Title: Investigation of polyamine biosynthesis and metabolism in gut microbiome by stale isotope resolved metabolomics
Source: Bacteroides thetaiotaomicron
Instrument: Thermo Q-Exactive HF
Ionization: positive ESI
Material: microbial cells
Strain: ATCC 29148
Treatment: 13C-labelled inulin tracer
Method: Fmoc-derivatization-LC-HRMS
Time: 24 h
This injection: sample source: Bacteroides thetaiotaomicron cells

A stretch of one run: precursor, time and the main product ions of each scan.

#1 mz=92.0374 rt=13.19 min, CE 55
strong (>30%): 65.0395 52.0191
medium (5-30%): 89.0026 88.1229 65.0269

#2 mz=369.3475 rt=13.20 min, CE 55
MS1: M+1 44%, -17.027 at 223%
strong (>30%): 304.8699 208.1095 179.0858 178.0773 130.0652 95.0862 88.0697 80.0053 77.0338 77.0209 73.8875 71.0215 70.9687 70.9052

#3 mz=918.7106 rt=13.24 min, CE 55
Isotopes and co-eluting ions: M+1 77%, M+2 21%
strong (>30%): 439.2034 383.1407 327.0782
medium (5-30%): 495.2659 328.0817 251.0468
weak (<5%): 233.0366

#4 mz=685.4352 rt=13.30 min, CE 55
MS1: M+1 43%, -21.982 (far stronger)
strong (>30%): 501.4320 356.3511 311.2945 304.8708 283.2635 236.8333 207.8393 179.0859 178.0779 146.1177 140.0683 132.1021 70.0658 57.0707

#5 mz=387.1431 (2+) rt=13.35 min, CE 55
strong (>30%): 304.8667 165.0700 147.1170 57.0707
medium (5-30%): 505.0475 448.9870 268.8906 181.0652 132.0935 131.0859 105.0703 91.0550 81.0707 68.4788

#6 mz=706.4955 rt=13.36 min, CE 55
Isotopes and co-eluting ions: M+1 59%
strong (>30%): 383.1409 327.0783
medium (5-30%): 439.2033 328.0812 304.8678 251.0467 147.1170 57.0708
weak (<5%): 495.2677

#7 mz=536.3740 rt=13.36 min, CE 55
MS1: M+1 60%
strong (>30%): 179.0861 178.0781
medium (5-30%): 304.8768 282.2789 180.0898 67.0550
weak (<5%): 71.0267 56.0504

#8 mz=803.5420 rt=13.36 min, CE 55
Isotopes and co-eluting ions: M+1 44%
strong (>30%): 771.1664 489.3542 439.7708 392.7650 304.8719 189.0162 155.8207 151.1239 140.1186 98.0716

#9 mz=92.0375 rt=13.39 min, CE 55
strong (>30%): 89.0027 52.0191
medium (5-30%): 81.8992 78.9827 65.0394 51.9204

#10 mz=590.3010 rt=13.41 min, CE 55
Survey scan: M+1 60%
strong (>30%): 179.0857
medium (5-30%): 580.8746 556.6910 481.9323 447.2515 438.1316 304.8776 239.2466 189.8892 178.0779 177.1200 91.0550 87.9583 59.0612

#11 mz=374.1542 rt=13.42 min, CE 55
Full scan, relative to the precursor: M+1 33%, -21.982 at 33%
strong (>30%): 196.0760 179.0858 178.0779
medium (5-30%): 343.1359 180.0890 179.0732 166.9795

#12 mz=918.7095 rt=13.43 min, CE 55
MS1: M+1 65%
strong (>30%): 439.2036 383.1409 327.0782
medium (5-30%): 495.2662 384.1442 328.0817 251.0470
weak (<5%): 440.2072 147.1172

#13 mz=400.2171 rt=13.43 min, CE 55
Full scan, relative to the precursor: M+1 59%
strong (>30%): 375.4385 348.7847 310.7495 309.0322 268.0841 147.1171 119.0857 105.0706 65.9161 57.0708
medium (5-30%): 223.9870 151.0789 52.0442

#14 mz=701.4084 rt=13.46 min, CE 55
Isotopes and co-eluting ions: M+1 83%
strong (>30%): 697.8821 396.9951 375.3060 304.8712 179.0860 178.0777 149.0234 145.0808 138.8596
medium (5-30%): 211.8270 193.8731 161.8023 103.8597 83.9789

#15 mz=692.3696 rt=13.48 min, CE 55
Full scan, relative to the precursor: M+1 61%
strong (>30%): 179.0861 178.0780
medium (5-30%): 367.1119 241.0158 201.0324 180.0892 173.0008 165.0701 142.0163
weak (<5%): 140.0010 57.0707

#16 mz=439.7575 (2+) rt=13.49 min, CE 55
strong (>30%): 327.0781 196.9745 179.0857 105.0340 71.0863
medium (5-30%): 238.9632 233.0363 219.9901 214.9853 194.9741 178.0778 145.0160 131.0003 95.0496

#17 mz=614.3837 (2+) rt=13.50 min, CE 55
strong (>30%): 196.9746 105.0340
medium (5-30%): 342.9897 238.9640 220.9530 214.9849 212.9848 198.9698 194.9742 166.9793 150.9842 149.0236 145.0162 106.0373

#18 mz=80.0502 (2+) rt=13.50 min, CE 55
strong (>30%): 80.0502 54.0347
weak (<5%): 53.0395

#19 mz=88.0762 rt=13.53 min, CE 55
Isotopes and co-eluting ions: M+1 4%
strong (>30%): 88.0763
medium (5-30%): 70.0659
weak (<5%): 63.9436 59.0611

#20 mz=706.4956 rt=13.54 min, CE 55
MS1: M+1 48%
strong (>30%): 383.1407 327.0782
medium (5-30%): 495.2664 439.2034 328.0818 251.0469 179.0861 178.0779 57.0707
weak (<5%): 384.1438 147.1168

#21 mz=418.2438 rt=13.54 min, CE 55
strong (>30%): 196.0759 179.0858 178.0779
medium (5-30%): 180.0891 169.0647 166.9794 105.0339 57.0707
weak (<5%): 179.0608

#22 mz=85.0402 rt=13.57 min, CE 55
strong (>30%): 85.0404 68.0503
medium (5-30%): 60.9754 58.0661 57.0456 56.0504
weak (<5%): 60.9379 57.0537

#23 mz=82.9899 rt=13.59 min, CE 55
strong (>30%): 82.9900 56.0503
medium (5-30%): 64.9795

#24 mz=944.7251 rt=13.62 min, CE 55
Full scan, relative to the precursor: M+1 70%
strong (>30%): 439.2036 383.1409 327.0783
medium (5-30%): 495.2664 328.0818 251.0470
weak (<5%): 233.0363

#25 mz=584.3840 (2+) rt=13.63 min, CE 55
strong (>30%): 196.9745 105.0340
medium (5-30%): 235.0268 219.9907 214.9850 205.0916 194.9742 179.0857 168.9797 149.0237 145.0161 140.9846 131.0004 95.0497

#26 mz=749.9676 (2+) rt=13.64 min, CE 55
strong (>30%): 552.1930 439.2028 383.1406 327.0783 179.0862 105.0340
medium (5-30%): 839.4122 592.2234 591.2173 495.2659 420.1004 205.7650 149.0235 147.1169

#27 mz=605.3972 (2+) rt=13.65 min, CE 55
strong (>30%): 353.1282 241.0021 222.9917 215.0228 197.0125
medium (5-30%): 335.1166 327.1471 309.1373 264.0180 220.0283 205.1113 179.0857 179.0020 149.0234

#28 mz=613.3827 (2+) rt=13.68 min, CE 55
strong (>30%): 238.9641 194.9741 105.0340
medium (5-30%): 342.9902 324.9798 299.0006 287.0731 220.9534 212.9848 196.9746 182.9740 166.9794 150.9843 149.0235

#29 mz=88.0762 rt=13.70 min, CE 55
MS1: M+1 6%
strong (>30%): 88.0763
weak (<5%): 70.0659 65.9282

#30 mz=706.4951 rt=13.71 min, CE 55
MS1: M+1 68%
strong (>30%): 439.2036 383.1409 327.0784
medium (5-30%): 495.2663 440.2074 384.1438 328.0822 251.0470 147.1171 57.0707
weak (<5%): 203.7612

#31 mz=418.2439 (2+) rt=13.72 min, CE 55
strong (>30%): 196.0757 179.0859 178.0782
medium (5-30%): 375.2912 311.8229 251.0475 249.0681 212.9845 194.9740 166.9791 105.0339 71.0862 63.2083 62.9697

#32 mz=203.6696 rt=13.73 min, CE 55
strong (>30%): 186.1239 161.0821 136.0869 122.0717 121.0433 95.0610 93.0454 87.9473 55.0549 52.0796

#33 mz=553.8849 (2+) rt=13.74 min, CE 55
strong (>30%): 347.1879 329.1781 329.0849 328.0816 309.1511 304.8656 180.0894 179.0864 178.0779 166.9852 164.9847 146.9743 105.0340 95.0859

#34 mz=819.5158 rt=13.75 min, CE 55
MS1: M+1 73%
strong (>30%): 183.0807 179.0860 178.0780 165.0699 110.0718
medium (5-30%): 527.3573 477.4224 339.1121 304.8683 203.0705 182.1496 112.1270 71.0995 71.0767

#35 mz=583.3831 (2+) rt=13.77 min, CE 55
strong (>30%): 194.9743 105.0340
medium (5-30%): 342.9905 324.9810 311.2950 238.9639 220.9529 212.9847 196.9745 179.0862 166.9792 150.9842 149.0235 102.0919

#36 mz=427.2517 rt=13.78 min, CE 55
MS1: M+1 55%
strong (>30%): 232.9968 229.0019 214.9861 213.0069
medium (5-30%): 252.0178 248.9918 247.0124 238.0021 230.9813 230.0015 217.0018 198.9913 197.0119 179.0859

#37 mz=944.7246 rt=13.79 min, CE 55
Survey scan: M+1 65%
strong (>30%): 439.2038 383.1410 327.0784
medium (5-30%): 495.2664 328.0819 251.0471
weak (<5%): 233.0367 147.1171

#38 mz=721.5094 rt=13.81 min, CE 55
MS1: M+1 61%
strong (>30%): 59.0612
medium (5-30%): 327.0779 60.0565 58.0660 57.0708

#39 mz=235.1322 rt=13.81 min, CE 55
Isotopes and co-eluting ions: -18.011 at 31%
strong (>30%): 223.8389 168.1973 167.1737 166.9287 165.0703 151.0980 110.0715 95.0858 86.9626 81.0705 67.0549 60.9816 57.0707

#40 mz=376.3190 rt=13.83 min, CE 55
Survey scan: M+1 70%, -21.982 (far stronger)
strong (>30%): 121.0652
medium (5-30%): 320.2110 311.9937 304.8733 211.9629 134.9304 88.9427 50.9810

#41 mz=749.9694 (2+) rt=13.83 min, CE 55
strong (>30%): 495.2686 439.2037 383.1408 327.0783 147.1168 105.0339
medium (5-30%): 839.4078 735.3873 552.1937 419.0704 309.0334 251.0466 179.0858 149.0236

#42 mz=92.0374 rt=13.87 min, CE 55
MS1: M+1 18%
strong (>30%): 89.0026 59.9311 52.0191
medium (5-30%): 75.9006 74.0528 74.0181 71.0625 65.0394

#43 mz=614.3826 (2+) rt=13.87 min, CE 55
strong (>30%): 196.9745 149.0236 105.0340
medium (5-30%): 342.9908 238.9640 235.0266 214.9856 212.9847 194.9745 179.0861 166.9792 145.0160 106.0376 95.0862

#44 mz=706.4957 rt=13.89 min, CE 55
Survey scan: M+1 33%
strong (>30%): 383.1407 327.0782
medium (5-30%): 495.2654 439.2034 328.0814 251.0470 57.0707
weak (<5%): 384.1434 147.1170

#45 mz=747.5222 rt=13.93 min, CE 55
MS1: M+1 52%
strong (>30%): 85.0767
medium (5-30%): 383.1408 327.0789 304.8768
weak (<5%): 115.0960 68.0502

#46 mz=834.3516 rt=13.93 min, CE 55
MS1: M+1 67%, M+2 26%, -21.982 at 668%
strong (>30%): 179.0857 178.0779
medium (5-30%): 701.5931 666.9107 305.3302 290.3153 211.9618 182.1665 180.0886 114.9986 77.0513 71.0864

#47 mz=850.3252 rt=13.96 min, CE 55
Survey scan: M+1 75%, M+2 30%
strong (>30%): 597.2062 532.4318 390.7476 304.8677 246.0014 211.9623 188.9849 179.0858 169.1745 145.8472 135.1418 74.0941 70.9948 68.0920

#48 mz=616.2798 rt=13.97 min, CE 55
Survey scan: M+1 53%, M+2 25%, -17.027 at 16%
strong (>30%): 179.0858 178.0779
medium (5-30%): 180.0890
weak (<5%): 155.1179 113.0713

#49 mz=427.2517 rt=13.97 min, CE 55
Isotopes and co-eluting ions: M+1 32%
strong (>30%): 232.9966 229.0017 214.9859 213.0067
medium (5-30%): 252.0178 248.9915 247.0123 238.0022 230.9810 230.0011 198.9911 197.0117
weak (<5%): 217.0015 81.0706

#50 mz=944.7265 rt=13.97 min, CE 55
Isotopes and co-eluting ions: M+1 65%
strong (>30%): 383.1409 327.0783
medium (5-30%): 495.2663 439.2038 328.0812 251.0471

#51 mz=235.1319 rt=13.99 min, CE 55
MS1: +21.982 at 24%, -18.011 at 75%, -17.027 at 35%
strong (>30%): 227.7721 204.8423 173.9094 149.0714 136.0869 122.0716 120.9042 111.0923 95.0861 81.0706 74.0720 67.0551 57.0707

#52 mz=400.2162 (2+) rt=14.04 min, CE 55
strong (>30%): 304.8754 147.1172 57.0708
medium (5-30%): 754.8570 671.0120 643.8710 641.6707 376.5642 208.0388 191.1432 185.0384 162.8875 74.2285 74.1022

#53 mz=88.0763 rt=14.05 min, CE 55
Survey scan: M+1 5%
strong (>30%): 88.0763
weak (<5%): 73.9593 70.0658 60.0453 59.0612

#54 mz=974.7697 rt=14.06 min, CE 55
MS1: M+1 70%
strong (>30%): 439.2036 383.1408 327.0783
medium (5-30%): 495.2663 440.2059 384.1447 328.0817 251.0470 147.1171
weak (<5%): 233.0366

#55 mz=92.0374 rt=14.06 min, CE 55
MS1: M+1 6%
strong (>30%): 52.0190
medium (5-30%): 89.0026 87.9054 77.1033 70.9317 68.0530 65.0393

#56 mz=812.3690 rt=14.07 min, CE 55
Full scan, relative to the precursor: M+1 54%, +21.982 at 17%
strong (>30%): 179.0856 178.0778
medium (5-30%): 180.0890 155.1180
weak (<5%): 113.0713 72.0815

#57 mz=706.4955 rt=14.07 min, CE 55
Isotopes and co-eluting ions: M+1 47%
strong (>30%): 439.2034 383.1407 327.0782
medium (5-30%): 495.2656 328.0820 251.0470 57.0707
weak (<5%): 440.2068 233.0365 147.1170

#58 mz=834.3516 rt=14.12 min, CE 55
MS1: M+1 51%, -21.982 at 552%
strong (>30%): 179.0859 178.0780
medium (5-30%): 416.1964 390.2141 304.8824 304.8643 204.9216 204.9106 194.1269 180.0890
weak (<5%): 743.3022 376.4263 315.8428 279.8491

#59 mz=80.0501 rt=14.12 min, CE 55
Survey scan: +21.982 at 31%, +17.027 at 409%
strong (>30%): 80.0502 54.0347
medium (5-30%): 53.0394

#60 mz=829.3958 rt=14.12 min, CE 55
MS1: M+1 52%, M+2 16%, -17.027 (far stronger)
strong (>30%): 179.0858 178.0779
medium (5-30%): 180.0891 155.1182
weak (<5%): 113.0712 72.0815
